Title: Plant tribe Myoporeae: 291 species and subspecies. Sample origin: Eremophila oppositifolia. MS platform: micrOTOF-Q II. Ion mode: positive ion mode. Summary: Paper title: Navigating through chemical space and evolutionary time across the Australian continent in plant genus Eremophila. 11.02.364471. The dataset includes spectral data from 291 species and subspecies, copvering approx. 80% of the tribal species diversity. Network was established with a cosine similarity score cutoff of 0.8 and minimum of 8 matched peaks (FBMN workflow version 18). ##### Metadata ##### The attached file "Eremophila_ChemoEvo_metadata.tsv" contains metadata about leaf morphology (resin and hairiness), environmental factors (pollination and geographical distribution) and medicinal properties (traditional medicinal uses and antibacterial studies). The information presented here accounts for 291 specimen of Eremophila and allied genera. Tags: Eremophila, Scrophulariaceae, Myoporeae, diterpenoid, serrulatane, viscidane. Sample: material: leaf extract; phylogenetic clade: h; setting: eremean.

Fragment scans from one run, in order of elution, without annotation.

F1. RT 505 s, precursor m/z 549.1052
302.0717   19; 301.0703   100; 231.0567   8; 177.0512   8; 159.0463   5; 151.0362   5; 127.1293   6; 127.0388   10; 109.0280   7; 85.0280   9

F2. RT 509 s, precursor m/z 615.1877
598.1912   7; 597.2308   10; 597.1812   14; 311.1440   12; 289.0546   6; 288.0577   18; 287.0551   100; 271.2337   7; 149.0975   13; 121.0997   5

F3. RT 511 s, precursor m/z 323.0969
178.0598   15; 177.0539   100; 145.0284   23

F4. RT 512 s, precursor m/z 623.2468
237.0773   19; 225.1485   4; 219.0624   12; 208.1403   11; 207.1376   70; 189.1263   6; 161.1323   5; 149.0930   9; 98.0313   4; 97.0283   100

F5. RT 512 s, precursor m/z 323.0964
178.0558   11; 177.0538   100; 163.0369   5; 145.0265   28; 117.0326   5

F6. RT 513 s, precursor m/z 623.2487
237.0758   22; 225.1492   7; 219.0656   13; 208.1418   10; 207.1376   81; 189.1261   6; 149.0957   7; 113.0568   5; 98.0304   7; 97.0282   100

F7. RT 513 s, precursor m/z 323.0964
178.0560   12; 177.0544   100; 145.0277   28

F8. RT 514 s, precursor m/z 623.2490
237.0750   23; 225.1481   6; 219.0651   16; 208.1409   13; 207.1369   74; 189.1259   7; 149.0964   9; 123.0804   5; 98.0320   5; 97.0280   100

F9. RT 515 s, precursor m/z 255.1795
219.1717   19; 201.1658   30; 177.1623   16; 161.1307   33; 159.1164   100; 135.1179   22; 119.0852   19; 105.0691   20; 95.0836   14; 85.0637   55

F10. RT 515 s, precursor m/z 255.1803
219.1743   24; 201.1632   26; 177.1610   25; 161.1309   52; 159.1152   100; 125.0937   22; 119.0858   20; 105.0692   27; 95.0844   23; 85.0641   75

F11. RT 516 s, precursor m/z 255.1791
201.1654   31; 161.1315   62; 159.1154   100; 135.1180   25; 133.0978   21; 121.1018   23; 119.0850   37; 105.0692   30; 95.0856   27; 85.0643   78

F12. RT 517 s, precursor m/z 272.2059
201.1597   39; 177.1612   15; 175.1544   15; 161.1310   59; 159.1145   100; 119.0827   15; 105.0688   22; 95.0834   22; 93.0682   14; 85.0638   61

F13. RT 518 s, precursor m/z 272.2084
201.1636   52; 175.1504   16; 161.1321   45; 159.1146   100; 121.1013   25; 119.0862   22; 107.0852   16; 105.0678   21; 95.0847   24; 85.0634   73

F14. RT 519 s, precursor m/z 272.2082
219.1725   23; 201.1621   35; 177.1623   29; 161.1329   40; 159.1153   100; 121.0979   20; 119.0830   27; 107.0827   25; 95.0848   17; 85.0647   59

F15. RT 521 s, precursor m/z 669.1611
339.1004   13; 333.0833   6; 332.0870   12; 331.0795   100; 271.1035   6; 178.0870   7; 178.0560   12; 177.0530   38; 147.0448   5; 145.0254   6

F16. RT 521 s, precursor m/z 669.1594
621.2055   5; 339.1074   14; 332.0855   15; 331.0827   100; 321.0811   9; 312.2988   4; 178.0652   5; 177.0542   46; 145.0292   4; 109.0426   5

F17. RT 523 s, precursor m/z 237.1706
175.1481   66; 161.1322   94; 159.1166   100; 145.1000   86; 133.1012   57; 119.0837   60; 107.0859   71; 105.0694   56; 95.0860   60; 93.0697   75

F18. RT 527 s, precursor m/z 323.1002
178.0557   16; 177.0534   100; 166.1085   4; 163.0366   8; 159.0847   7; 149.0587   7; 145.0275   38; 117.0358   9; 107.0847   6

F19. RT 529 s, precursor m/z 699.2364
395.1459   6; 339.1101   23; 219.0999   8; 207.0696   10; 183.1044   4; 179.0684   5; 178.0556   11; 177.0545   100; 127.0412   4

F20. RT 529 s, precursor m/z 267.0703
123.0426   11; 106.0371   6; 105.0334   100; 97.0268   5; 85.0298   15; 81.0301   5; 79.0522   9; 77.0390   5; 71.0466   5; 69.0335   5

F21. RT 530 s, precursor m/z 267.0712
123.0431   13; 106.0405   7; 105.0336   100; 85.0289   14; 81.0325   6; 79.0532   14; 77.0385   15; 69.0324   10

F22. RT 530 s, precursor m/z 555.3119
272.2468   16; 271.2412   100; 267.0876   31; 249.0757   21; 187.1499   9; 175.1437   11; 147.1136   17; 135.1159   15; 105.0329   42; 95.0845   11

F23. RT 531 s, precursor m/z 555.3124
272.2449   28; 271.2410   100; 267.0851   34; 249.0740   22; 175.1464   14; 147.1143   16; 145.0467   12; 135.1173   16; 109.0994   11; 105.0328   47

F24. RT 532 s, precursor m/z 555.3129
272.2418   29; 271.2404   100; 267.0870   34; 249.0743   27; 149.1288   13; 147.1184   15; 137.1329   13; 135.1164   14; 127.0407   14; 105.0328   57

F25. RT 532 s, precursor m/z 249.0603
151.0715   10; 145.1036   6; 106.0347   8; 105.0340   100; 97.0259   14; 95.0532   13; 81.0317   17; 79.0513   17; 78.0389   8; 77.0368   31

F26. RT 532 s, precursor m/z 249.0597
159.0779   6; 135.0865   6; 123.0459   8; 109.0296   7; 106.0380   11; 105.0333   100; 97.0264   24; 81.0356   8; 79.0545   7; 77.0380   19

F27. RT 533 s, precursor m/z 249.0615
159.0809   8; 151.0848   5; 123.0422   8; 109.0327   6; 106.0351   12; 105.0337   100; 97.0316   9; 81.0332   17; 79.0517   8; 77.0372   16

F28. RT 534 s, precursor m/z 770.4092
325.1447   7; 289.2482   15; 285.0911   6; 272.2508   17; 271.2429   100; 268.0879   15; 267.0867   67; 249.0798   13; 203.1753   8; 105.0281   6

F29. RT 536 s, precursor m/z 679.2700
309.0921   30; 292.0871   11; 291.0872   98; 245.0795   12; 209.1555   14; 191.1451   19; 177.0553   100; 168.0389   17; 167.0333   72; 97.0284   31

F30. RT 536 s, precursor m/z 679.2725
309.0985   24; 292.0874   18; 291.0849   80; 245.0868   8; 209.1478   10; 191.1448   12; 177.0537   100; 168.0369   9; 167.0345   51; 97.0303   16

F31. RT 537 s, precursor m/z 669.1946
484.1837   4; 435.0941   4; 385.1857   4; 339.1112   11; 313.1011   5; 203.2362   5; 178.0602   12; 177.0549   100; 131.0490   20; 97.0382   4

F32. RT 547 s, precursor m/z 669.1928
339.0930   9; 331.0857   6; 299.1498   7; 263.1260   6; 209.1543   11; 178.0534   8; 177.0542   100; 131.0493   17; 101.0788   5; 97.0272   6

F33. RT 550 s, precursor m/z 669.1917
669.1970   6; 631.6082   4; 339.1079   26; 311.3261   7; 178.0598   13; 177.0542   100; 145.0256   6; 135.0434   6; 131.0499   40; 123.0471   6

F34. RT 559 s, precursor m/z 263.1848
203.1777   52; 161.1331   21; 147.1153   100; 133.0999   62; 119.0844   42; 109.1014   23; 107.0874   18; 105.0697   39; 95.0840   27; 81.0670   16

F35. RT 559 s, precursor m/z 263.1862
203.1777   64; 161.1315   46; 147.1162   100; 145.1017   21; 133.0996   78; 119.0844   54; 109.0999   28; 107.0840   35; 105.0689   47; 95.0844   48

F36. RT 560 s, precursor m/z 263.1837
203.1795   66; 161.1319   30; 147.1170   100; 145.1016   20; 133.1001   98; 119.0850   70; 109.1010   31; 107.0869   21; 105.0707   64; 95.0847   40

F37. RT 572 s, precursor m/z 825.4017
628.3691   12; 627.3372   12; 357.1090   13; 340.1183   9; 339.1064   45; 289.2472   10; 271.2412   11; 195.0717   15; 178.0542   10; 177.0542   100

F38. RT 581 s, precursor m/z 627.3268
339.1055   29; 272.2468   11; 271.2416   37; 215.1772   7; 178.0588   12; 177.0525   100; 175.1478   5; 147.1109   7; 119.0847   6; 95.0850   6

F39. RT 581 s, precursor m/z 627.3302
340.1081   6; 339.1061   18; 272.2511   6; 271.2394   51; 195.0663   4; 189.1617   4; 187.1490   6; 178.0577   22; 177.0540   100; 137.1287   5

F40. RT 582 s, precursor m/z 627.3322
340.1165   4; 339.1068   17; 272.2503   6; 271.2421   39; 189.1673   6; 178.0570   7; 177.0528   100; 133.1051   4

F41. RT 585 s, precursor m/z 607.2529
287.1618   8; 237.0748   26; 219.0658   10; 210.1533   16; 209.1510   67; 192.1465   12; 191.1410   100; 137.0952   22; 133.1019   64; 97.0280   99

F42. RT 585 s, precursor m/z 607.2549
237.0729   18; 219.0609   10; 209.1528   48; 192.1464   14; 191.1418   100; 149.1319   8; 137.0948   24; 134.1061   6; 133.1017   43; 97.0283   91

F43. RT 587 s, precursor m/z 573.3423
556.2411   7; 252.1650   12; 251.1599   49; 233.1479   15; 177.1642   14; 128.1161   8; 127.1115   100; 110.1265   6; 80.0617   6; 79.0533   47

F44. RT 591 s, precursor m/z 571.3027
287.2360   60; 269.2230   26; 268.0849   21; 267.0869   100; 249.0763   27; 145.0484   17; 135.1163   16; 135.0819   16; 123.0427   20; 105.0327   55

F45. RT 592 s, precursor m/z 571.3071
287.2336   22; 269.2256   21; 268.0936   17; 267.0850   100; 249.0719   11; 203.1808   10; 145.0987   11; 123.0433   15; 105.0337   29; 85.0283   13

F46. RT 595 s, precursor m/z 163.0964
137.0542   6; 122.1334   7; 108.0490   13; 107.0927   8; 107.0479   100; 105.0678   8; 103.0568   7; 91.0532   13; 79.0524   12; 77.0378   15

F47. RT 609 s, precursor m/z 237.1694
220.1750   16; 219.1740   100; 205.1556   12; 204.1512   49; 189.1262   43; 163.1085   23; 135.0780   15; 121.0993   17; 111.0794   67; 97.0651   15

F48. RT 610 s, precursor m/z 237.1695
220.1750   23; 219.1735   100; 204.1504   84; 189.1272   40; 163.1101   28; 135.0789   15; 111.0794   65; 109.0988   15; 105.0699   15; 97.0648   21

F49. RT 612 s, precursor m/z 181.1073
163.1104   23; 145.1004   23; 135.1166   51; 121.1010   52; 107.0851   100; 95.0858   41; 93.0688   72; 91.0539   38; 81.0695   26; 79.0544   30

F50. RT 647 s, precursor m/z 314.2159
219.1722   96; 201.1633   77; 161.1317   100; 159.1156   29; 135.1141   24; 121.0994   34; 119.0823   36; 109.0991   41; 107.0829   36; 95.0845   27

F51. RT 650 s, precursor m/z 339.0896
178.0568   19; 177.0534   100; 173.1435   6; 145.0268   36; 143.1004   6; 121.0592   6; 85.0266   5; 81.0313   10

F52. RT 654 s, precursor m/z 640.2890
603.3080   6; 419.1860   6; 347.1672   5; 100.0484   11; 99.0442   100

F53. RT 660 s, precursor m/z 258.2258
205.1932   67; 149.1315   84; 135.1150   61; 124.1191   23; 123.1169   100; 109.1009   38; 97.0999   21; 95.0843   27; 93.0714   11; 81.0691   19

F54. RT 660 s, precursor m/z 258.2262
205.1933   55; 149.1312   76; 135.1171   48; 124.1202   9; 123.1160   100; 109.1016   34; 107.0894   10; 95.0838   21; 93.0697   16; 81.0668   13

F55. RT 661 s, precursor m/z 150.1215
107.0840   48; 105.0695   13; 93.0699   100; 91.0538   95; 81.0675   40; 79.0536   54; 77.0376   51; 69.0702   12; 67.0541   19; 65.0360   11

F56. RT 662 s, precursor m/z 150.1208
107.0845   43; 105.0709   18; 105.0441   13; 93.0693   100; 92.0584   14; 91.0530   74; 81.0694   37; 79.0533   48; 77.0371   47; 67.0524   17

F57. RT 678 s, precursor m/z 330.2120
235.1678   100; 217.1570   76; 199.1458   32; 193.1614   49; 177.1264   60; 175.1489   77; 159.1168   29; 135.1180   77; 121.1004   50; 119.0822   43

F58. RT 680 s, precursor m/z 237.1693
159.1140   59; 135.0794   71; 121.0995   47; 121.0635   83; 119.0846   73; 109.1008   100; 107.0846   56; 95.0854   57; 93.0692   55; 81.0696   47

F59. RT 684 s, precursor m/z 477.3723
222.1994   14; 221.1878   35; 220.1857   7; 204.1789   31; 203.1774   100; 201.1595   8; 161.1386   10; 147.1182   7; 133.1028   9; 109.0967   9

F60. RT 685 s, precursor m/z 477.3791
222.1920   7; 221.1938   24; 220.1755   6; 204.1855   10; 203.1772   100; 175.1395   6; 163.1490   6; 161.1345   7; 133.0966   7; 119.0813   6
